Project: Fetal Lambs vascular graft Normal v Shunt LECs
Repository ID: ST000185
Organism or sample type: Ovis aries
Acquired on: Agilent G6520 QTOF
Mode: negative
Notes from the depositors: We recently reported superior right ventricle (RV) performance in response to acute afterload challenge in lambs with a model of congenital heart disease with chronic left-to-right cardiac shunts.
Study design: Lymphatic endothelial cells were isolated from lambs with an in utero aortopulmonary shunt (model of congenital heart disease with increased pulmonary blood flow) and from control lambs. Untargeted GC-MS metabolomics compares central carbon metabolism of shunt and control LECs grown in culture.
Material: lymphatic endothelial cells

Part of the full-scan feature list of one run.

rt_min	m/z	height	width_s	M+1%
2.97	422.851	8.8e2	17	-
3.01	180.996	1.4e3	37	-
3.01	249.976	1.2e3	17	-
3.01	165.001	1.1e3	25	-
3.02	185.153	1.1e3	18	-
3.02	134.875	9.0e2	17	-
3.02	161.003	8.8e2	27	-
3.04	249.149	9.1e2	10	-
3.04	396.836	8.7e2	8	-
3.06	438.855	1.1e3	10	-
3.06	241.215	9.6e2	5	-
3.06	470.897	8.2e2	6	-
3.07	171.102	8.7e2	16	-
3.09	844.946	8.9e2	12	-
3.11	276.947	1.6e3	66	-
3.11	293.186	1.3e3	29	-
3.11	222.028	1.0e3	12	-
3.12	203.019	1.5e3	18	-
3.12	245.039	1.3e3	27	-
3.12	247.054	1.3e3	16	-
3.12	323.011	1.3e3	25	-
3.12	230.984	1.3e3	39	-
3.12	342.961	1.1e3	33	-
3.12	807.988	1.0e3	18	-
3.12	174.955	8.9e2	13	-
3.12	344.974	8.4e2	9	-
3.12	173.960	8.0e2	13	-
3.12	161.003	7.9e2	33	-
3.16	232.923	1.4e3	45	-
3.16	436.863	1.2e3	23	-
3.17	241.217	1.2e3	23	-
3.19	243.968	1.6e3	57	-
3.19	414.820	9.6e2	11	-
3.19	143.019	8.0e2	13	-
3.21	280.988	1.4e3	6	-
3.21	424.836	1.1e3	8	-
3.21	365.017	9.5e2	15	-
3.22	188.939	1.5e3	21	-
3.22	245.042	1.2e3	8	-
3.24	256.900	1.2e3	16	-
3.24	186.967	1.1e3	18	-
3.24	156.954	9.6e2	16	-
3.24	482.936	9.4e2	7	-
3.24	286.979	8.3e2	8	-
3.26	241.973	9.7e2	30	-
3.26	361.010	9.0e2	11	-
3.26	174.960	8.7e2	6	-
3.27	416.809	9.1e2	10	-
3.27	1031.014	7.8e2	87	-
3.29	414.829	8.7e2	9	-
3.29	394.847	7.9e2	28	-
3.31	280.984	1.5e3	5	-
3.32	424.838	1.0e3	8	-
3.32	156.951	8.8e2	25	-
3.32	395.247	8.0e2	14	-
3.34	351.224	1.4e3	20	-
3.34	285.102	1.2e3	29	-
3.34	269.249	1.0e3	21	-
3.34	352.849	8.3e2	19	-
3.36	180.994	1.4e3	8	-
3.36	436.859	1.2e3	17	-
3.36	434.875	1.0e3	8	-
3.36	335.225	9.7e2	14	-
3.36	173.960	7.8e2	27	-
3.39	468.896	7.8e2	34	-
3.41	168.834	9.9e2	5	-
3.41	194.986	8.6e2	21	-
3.42	202.987	1.5e3	9	-
3.42	381.231	1.1e3	11	-
3.42	218.926	1.1e3	59	-
3.42	425.254	1.1e3	12	-
3.42	469.274	8.7e2	13	-
3.44	291.197	1.5e3	8	-
3.44	337.209	1.2e3	12	-
3.44	908.051	1.0e3	65	-
3.46	203.019	1.4e3	9	-
3.46	412.844	1.3e3	6	-
3.46	235.179	1.3e3	54	-
3.46	377.234	9.8e2	17	-
3.46	482.937	9.2e2	25	-
3.47	177.038	1.2e3	27	-
3.47	138.869	8.0e2	40	-
3.49	121.035	1.4e3	38	-
3.49	706.999	1.3e3	15	-
3.49	396.220	8.6e2	16	-
3.49	176.982	8.4e2	11	-
3.51	294.182	1.3e3	16	-
3.52	309.178	1.6e3	8	-
3.52	353.201	1.5e3	12	-
3.52	438.856	1.3e3	30	-
3.52	424.845	1.1e3	6	-
3.52	172.830	1.0e3	48	-
3.52	185.153	8.7e2	54	-
3.54	203.004	1.3e3	10	-
3.54	249.977	1.1e3	10	-
3.54	406.865	1.1e3	48	-
3.54	180.998	1.0e3	11	-
3.54	168.837	8.9e2	16	-
3.56	309.173	1.6e3	12	-
3.56	245.042	1.4e3	16	-
